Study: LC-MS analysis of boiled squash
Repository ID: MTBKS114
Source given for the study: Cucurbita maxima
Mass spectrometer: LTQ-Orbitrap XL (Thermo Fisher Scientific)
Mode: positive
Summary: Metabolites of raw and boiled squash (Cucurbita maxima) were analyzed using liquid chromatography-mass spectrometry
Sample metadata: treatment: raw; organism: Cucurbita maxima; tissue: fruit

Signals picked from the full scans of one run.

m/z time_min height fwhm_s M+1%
441.141 7.08 9.5e5 6 -
349.135 7.08 8.8e5 6 -
472.124 7.08 8.7e5 6 -
308.081 7.08 8.4e5 6 -
148.060 7.08 7.3e5 9 -
263.087 7.08 7.1e5 7 -
148.097 7.08 7.0e5 9 -
118.086 7.13 9.3e7 7 6
386.202 7.13 1.5e6 7 17
460.202 7.16 8.9e5 9 19
308.091 7.18 7.3e7 14 11
615.175 7.21 4.4e6 11 20
650.207 7.21 1.0e6 14 23
308.083 7.21 8.3e5 11 -
309.089 7.21 7.6e5 14 -
195.088 7.42 1.6e6 103 -
118.086 7.53 1.5e6 7 -
171.149 7.53 8.5e5 45 -
150.058 7.75 7.8e5 7 -
150.058 7.84 1.7e6 7 -
118.086 7.92 2.7e6 10 -
150.058 7.97 3.3e6 5 -
118.086 8.00 3.0e6 6 7
293.008 8.00 1.2e6 63 9
118.086 8.05 3.8e6 11 5
130.086 8.11 1.4e6 18 -
150.058 8.13 4.7e6 22 6
130.086 8.16 1.4e6 5 -
130.086 8.24 1.4e6 10 -
150.058 8.27 3.9e6 8 -
150.058 8.35 3.3e6 13 -
171.149 8.35 8.5e5 77 -
130.086 8.46 1.7e6 16 -
195.088 8.48 1.6e6 100 -
130.086 8.54 1.8e6 15 7
256.081 8.95 6.9e5 21 11
308.091 8.98 4.8e6 26 11
150.058 8.98 2.4e6 21 -
409.019 9.01 1.6e6 36 12
193.034 9.01 1.5e6 31 6
162.076 9.01 1.5e6 13 -
230.990 9.01 1.4e6 37 6
210.061 9.03 5.2e6 34 7
175.024 9.03 1.2e6 20 6
162.076 9.09 3.9e6 10 -
162.076 9.22 6.4e6 11 7
162.076 9.27 6.9e6 13 0
207.134 9.33 1.2e6 43 9
171.149 9.49 7.8e5 26 -
171.149 9.71 8.4e5 54 -
291.130 9.85 1.1e6 6 10
150.058 9.88 3.7e7 5 5
344.134 9.88 4.4e6 5 16
638.172 9.88 2.8e6 5 21
331.088 9.88 2.1e6 8 11
418.174 9.88 1.2e6 6 -
576.207 9.88 1.2e6 5 -
104.053 9.88 1.1e6 5 -
169.036 9.88 9.9e5 5 4
309.089 9.88 8.0e5 8 -
308.091 9.91 9.4e7 6 11
190.119 9.91 7.1e6 6 7
615.175 9.91 5.8e6 5 21
305.109 9.91 4.6e6 6 9
306.093 9.91 1.7e6 8 11
613.177 9.91 9.3e5 6 -
664.116 9.91 7.9e5 6 20
349.135 9.91 7.5e5 6 -
606.217 9.91 7.3e5 5 -
150.058 9.93 8.0e6 5 -
536.161 9.93 8.9e5 8 21
286.150 9.93 7.8e5 11 8
175.024 9.93 7.3e5 6 -
278.123 9.93 7.0e5 6 9
193.034 9.98 3.5e6 10 6
238.092 9.98 1.0e6 10 8
147.029 9.98 6.9e5 8 4
210.061 10.01 9.9e6 10 7
409.019 10.01 1.9e6 11 13
230.990 10.01 1.6e6 11 6
215.016 10.01 1.1e6 11 -
274.092 10.01 6.9e5 11 11
162.076 10.04 4.5e6 8 -
195.088 10.04 1.7e6 44 -
314.144 10.04 9.7e5 15 9
116.071 10.12 7.6e5 13 -
163.079 10.15 1.1e6 6 -
130.050 10.17 8.9e6 10 -
256.129 10.20 8.8e5 11 12
256.139 10.20 7.5e5 13 9
207.134 10.23 3.1e6 14 8
163.079 10.23 1.4e6 9 2
239.112 10.23 7.8e5 13 9
130.050 10.25 1.2e7 5 5
116.071 10.25 1.4e6 8 4
162.076 10.28 2.0e7 8 0
259.092 10.28 1.4e6 19 9
130.050 10.31 1.2e7 6 0
130.050 10.38 1.0e7 10 0
332.134 10.57 2.7e6 11 14
195.088 10.60 1.6e6 14 -
171.149 10.60 8.2e5 18 -
131.053 10.68 8.1e5 8 -
130.050 10.71 1.8e7 8 0
195.088 10.73 1.6e6 26 -
259.092 10.76 4.4e6 11 11
131.053 10.76 1.2e6 11 1
130.050 10.78 2.2e7 6 0
130.050 10.84 1.5e7 10 0
613.159 10.94 1.1e6 14 21
308.081 10.94 7.1e5 16 21
307.083 10.97 7.9e6 16 26
171.149 11.10 8.4e5 22 -
195.088 11.13 1.7e6 30 -
132.102 11.48 8.9e5 5 -
204.134 11.62 1.0e6 18 8
132.102 11.65 5.5e6 10 -
133.105 11.71 1.1e6 14 -
132.102 11.81 1.6e7 6 -
182.081 11.97 4.8e6 10 -
171.149 12.05 8.4e5 115 -
182.081 12.10 1.7e7 8 8
229.155 12.10 1.2e6 9 11
132.102 12.13 3.3e7 7 4
165.055 12.15 1.4e6 19 -
304.139 12.18 5.9e6 6 12
132.102 12.23 1.7e8 7 6
132.102 12.27 1.0e8 6 11
390.187 12.27 1.2e6 9 16
182.081 12.37 4.5e7 6 16
241.155 12.37 1.6e6 24 12
136.076 12.37 9.7e5 6 14
415.171 12.37 8.3e5 6 16
182.081 12.42 7.8e7 6 9
440.166 12.42 4.8e6 9 21
831.275 12.42 7.3e5 9 -
133.105 12.44 2.0e6 9 -
176.092 12.46 1.6e6 9 -
446.152 12.49 7.0e5 7 17
132.102 12.51 6.5e7 6 16
259.092 12.51 8.0e6 20 10
517.178 12.53 8.1e5 10 21
132.102 12.56 2.0e8 10 7
176.092 12.56 4.8e6 7 6
390.187 12.58 7.1e6 9 17
307.186 12.58 2.8e6 7 14
132.102 12.61 1.7e8 7 8
268.104 12.61 1.5e6 6 9
133.099 12.61 7.1e5 7 -
384.223 12.63 8.7e6 10 17
674.226 12.63 2.9e6 20 25
416.141 12.65 7.7e7 6 16
831.275 12.65 5.2e6 6 33
163.060 12.71 9.0e5 6 7
253.128 12.76 1.5e7 9 11
270.155 12.76 1.0e7 8 11
298.186 12.76 5.8e6 9 14
505.249 12.76 5.4e6 6 22
275.110 12.76 2.2e6 8 10
145.050 12.76 1.4e6 6 6
291.084 12.76 1.3e6 9 8
296.170 12.78 8.6e5 9 11
358.171 12.83 9.5e5 11 14
284.099 12.86 2.4e6 8 10
258.145 12.94 7.9e5 10 13
253.128 13.02 1.6e7 10 11
505.249 13.02 8.1e6 8 23
298.186 13.02 6.2e6 10 12
275.110 13.02 2.4e6 11 12
163.060 13.02 1.3e6 11 6
291.084 13.02 1.2e6 11 9
400.146 13.05 2.6e6 8 17
195.088 13.13 1.6e6 28 -
237.087 13.16 8.3e5 10 13
270.155 13.21 9.0e6 10 11
505.249 13.21 7.5e6 7 22
145.050 13.21 9.5e5 10 -
529.207 13.21 9.0e5 8 21
348.129 13.35 7.4e5 10 14
132.102 13.49 1.7e6 10 -
372.186 13.49 1.3e6 9 13
385.170 13.52 1.1e6 9 17
132.102 13.61 1.7e6 17 -
421.113 13.64 9.8e5 10 23
474.160 13.66 3.3e6 10 21
439.123 13.66 2.4e6 10 22
457.134 13.66 1.5e6 10 20
304.139 13.75 1.4e6 10 13
107.049 13.78 2.0e6 8 6
195.088 13.83 1.6e6 55 -
132.102 13.92 1.4e6 10 -
358.171 13.92 9.7e5 9 12
171.149 13.94 8.5e5 22 -
132.102 13.97 1.2e6 10 -
399.186 14.09 1.9e6 8 18
237.133 14.09 7.5e5 8 10
430.171 14.11 4.0e6 10 21
253.118 14.11 3.4e6 8 13
395.133 14.11 3.0e6 8 20
158.003 14.20 7.0e5 18 -
372.186 14.34 4.6e6 8 15
400.217 14.34 1.4e6 8 16
295.102 14.34 7.5e5 8 10
564.229 14.36 1.6e6 8 26
210.076 14.39 1.6e7 9 11
171.149 14.44 8.3e5 25 -
367.150 14.44 8.0e5 8 17
132.102 14.49 1.2e6 8 -
132.102 14.58 1.1e6 7 -
166.086 14.61 1.6e6 18 -
171.149 14.66 7.9e5 58 -
120.081 14.74 4.9e6 4 -
120.081 14.76 9.3e6 6 10
520.239 14.76 1.3e6 7 24
590.244 14.76 6.9e5 7 29
166.086 14.79 1.6e8 8 0
167.089 14.79 1.6e7 8 4
120.081 14.81 1.2e7 6 8
547.249 14.81 6.0e6 6 25
404.152 14.81 1.1e6 8 15
121.084 14.81 8.9e5 11 -
382.170 14.84 2.8e6 8 15
132.102 15.02 8.9e5 6 -
158.003 15.10 8.2e5 59 -
220.118 15.33 1.4e7 9 10
464.176 15.35 8.3e5 9 20
132.102 15.54 8.1e5 8 -
428.141 15.57 3.5e6 8 18
195.088 15.57 1.6e6 74 -
158.003 15.68 8.6e5 36 -
132.102 15.71 7.9e5 8 -
171.149 15.74 7.8e5 18 -
267.134 15.77 1.5e6 8 13
132.102 15.91 8.9e5 12 -
171.149 16.20 8.0e5 46 -
474.173 16.37 3.4e6 8 22
370.171 16.40 2.2e6 8 14
335.134 16.40 1.5e6 8 16
398.202 16.40 8.8e5 8 17
132.102 16.40 7.1e5 25 -
386.202 16.48 4.1e6 8 15
414.233 16.48 1.2e6 8 18
295.102 16.48 7.4e5 8 11
490.210 16.62 7.3e5 7 23
298.097 16.65 7.4e5 7 10
413.141 16.68 1.1e6 7 14
414.176 16.68 1.1e6 7 19
379.138 16.68 9.0e5 7 21
448.194 16.73 1.7e6 7 20
158.003 16.76 8.6e5 12 -
195.088 16.85 1.6e6 102 -
158.003 16.85 8.8e5 32 -
386.202 16.99 7.2e5 8 16
133.065 17.02 2.3e6 6 10
205.097 17.20 7.0e7 7 12
188.070 17.20 1.2e7 7 12
409.187 17.20 2.0e6 7 22
265.143 17.35 2.9e6 6 15
462.233 17.35 1.4e6 6 23
427.196 17.35 1.0e6 6 23
107.049 17.40 5.1e6 6 6
420.186 17.43 1.4e7 6 20
448.217 17.43 2.4e6 9 22
425.142 17.43 9.1e5 9 20
209.154 17.48 7.8e5 8 13
403.196 17.53 4.6e6 8 20
223.133 17.53 1.1e6 8 12
158.003 17.62 8.9e5 35 -
204.087 17.65 9.6e5 10 8
342.176 17.79 2.8e6 7 13
163.097 17.79 1.2e6 7 7
325.149 17.79 7.0e5 9 13
237.123 17.82 7.3e5 7 11
375.144 17.85 1.4e6 7 21
393.154 17.85 1.4e6 7 22
821.323 17.85 9.9e5 7 42
367.211 17.85 8.0e5 9 21
398.202 17.91 1.3e6 15 17
456.172 17.94 7.2e5 9 22
158.003 17.99 8.6e5 19 -
674.302 18.08 1.0e6 7 31
312.165 18.11 1.4e6 9 13
548.306 18.14 1.5e6 9 28
351.216 18.17 2.7e6 9 22
171.149 18.22 7.3e5 245 -
195.088 18.28 1.6e6 267 -
158.003 18.37 8.8e5 22 -
420.186 18.57 6.3e6 8 20
448.217 18.57 1.4e6 10 23
295.102 18.57 8.7e5 10 13
158.003 18.68 8.1e5 39 -
261.087 18.73 2.1e6 8 14
132.102 19.10 8.5e5 17 5
355.171 19.13 8.1e5 9 13
107.049 19.27 2.4e6 10 7
434.202 19.30 6.2e6 8 21
107.049 19.30 2.1e6 6 7
400.217 19.30 2.0e6 8 17
462.233 19.30 1.1e6 10 22
158.003 19.38 7.2e5 10 -
209.154 19.41 7.8e5 9 13
613.270 19.44 9.0e5 7 28
691.317 19.47 9.4e5 9 36
367.211 19.50 8.2e5 9 23
400.218 19.67 8.8e5 8 19
675.322 19.69 1.1e6 6 36
692.349 19.69 6.9e5 6 34
778.331 19.72 1.1e7 6 39
387.201 19.77 1.3e7 8 21
207.138 19.77 3.4e6 8 13
432.259 19.77 1.7e6 10 22
369.191 19.77 1.2e6 10 21
225.148 19.77 1.2e6 10 13
409.183 19.77 7.4e5 10 19
158.003 19.89 7.9e5 30 -
486.215 20.03 7.3e5 8 25
645.275 20.06 9.4e5 8 31
662.302 20.06 8.5e5 8 32
575.233 20.11 2.9e6 10 29
413.180 20.11 7.8e5 8 21
805.313 20.14 8.8e5 8 36
412.217 20.48 4.4e6 6 18
741.224 20.65 2.4e6 7 36
771.234 20.76 8.6e6 8 36
349.201 20.76 1.0e6 8 22
529.264 20.76 7.2e5 8 26
546.291 20.76 7.2e5 10 31
383.206 20.95 9.9e6 9 22
428.264 20.95 8.0e5 9 24
400.233 20.95 7.3e5 8 22
387.201 21.14 2.6e6 9 18
473.201 21.34 2.0e6 9 23
422.202 21.37 2.4e6 9 19
225.112 21.37 1.0e6 9 12
243.123 21.37 7.8e5 9 13
470.220 21.51 3.0e6 8 25
385.185 21.59 5.0e6 8 22
223.133 21.59 3.0e6 8 14
410.202 21.71 7.8e5 12 18
188.128 21.76 7.8e5 10 8
503.191 21.76 7.5e5 9 28
667.297 21.76 7.3e5 9 38
469.181 21.82 1.9e6 8 23
486.208 21.82 9.8e5 8 23
692.349 21.96 2.4e6 10 35
675.322 21.96 2.2e6 10 37
530.296 21.96 1.4e6 9 30
657.312 21.96 1.3e6 10 36
443.170 21.96 1.3e6 9 28
513.269 21.99 2.3e6 9 28
351.216 21.99 2.2e6 9 21
305.211 21.99 8.4e5 9 19
667.297 22.08 7.3e5 9 34
195.088 22.11 1.4e6 29 -
544.275 22.13 1.5e6 7 28
209.153 22.24 9.1e6 8 14
434.275 22.24 8.0e5 8 22
406.243 22.27 4.4e6 8 20
181.122 22.52 7.7e5 11 10
432.186 22.54 6.7e6 10 21
397.149 22.54 4.4e6 10 20
307.102 22.54 1.7e6 10 13
460.217 22.54 1.2e6 10 22
437.142 22.54 8.7e5 10 20
667.297 22.62 1.2e7 8 39
712.355 22.62 1.5e6 8 38
689.279 22.62 1.1e6 12 34
404.228 22.70 1.0e6 9 21
625.176 22.75 1.8e6 8 31
564.229 22.75 8.2e5 6 24
247.133 22.85 8.2e5 8 16
158.003 23.02 7.1e5 38 -
371.206 23.05 2.1e6 9 20
195.088 23.14 1.5e6 56 -
667.297 23.17 1.0e6 9 37
195.088 23.28 1.4e6 99 -
377.180 23.31 8.1e5 10 19
412.218 23.31 7.9e5 9 19
448.218 23.34 2.8e6 10 21
269.138 23.34 2.1e6 9 15
251.128 23.34 1.9e6 9 17
233.117 23.34 1.8e6 7 14
431.191 23.34 1.0e6 7 22
667.297 23.48 1.1e6 9 34
158.003 23.51 7.1e5 22 -
499.181 23.62 7.3e5 10 25
492.244 23.76 4.9e6 8 24
209.154 23.76 3.9e6 8 13
520.275 23.76 7.5e5 8 29
665.282 23.82 3.1e6 8 35
257.175 23.82 8.2e5 8 15
388.160 23.93 1.0e6 8 18
667.297 23.98 7.5e5 8 39
446.202 24.06 2.9e6 8 22
411.165 24.06 1.7e6 7 22
667.297 24.26 1.2e6 10 37
158.003 24.35 7.1e5 34 -
424.218 24.35 6.9e5 7 18
158.003 24.49 7.6e5 28 -
457.207 24.52 3.4e6 10 26
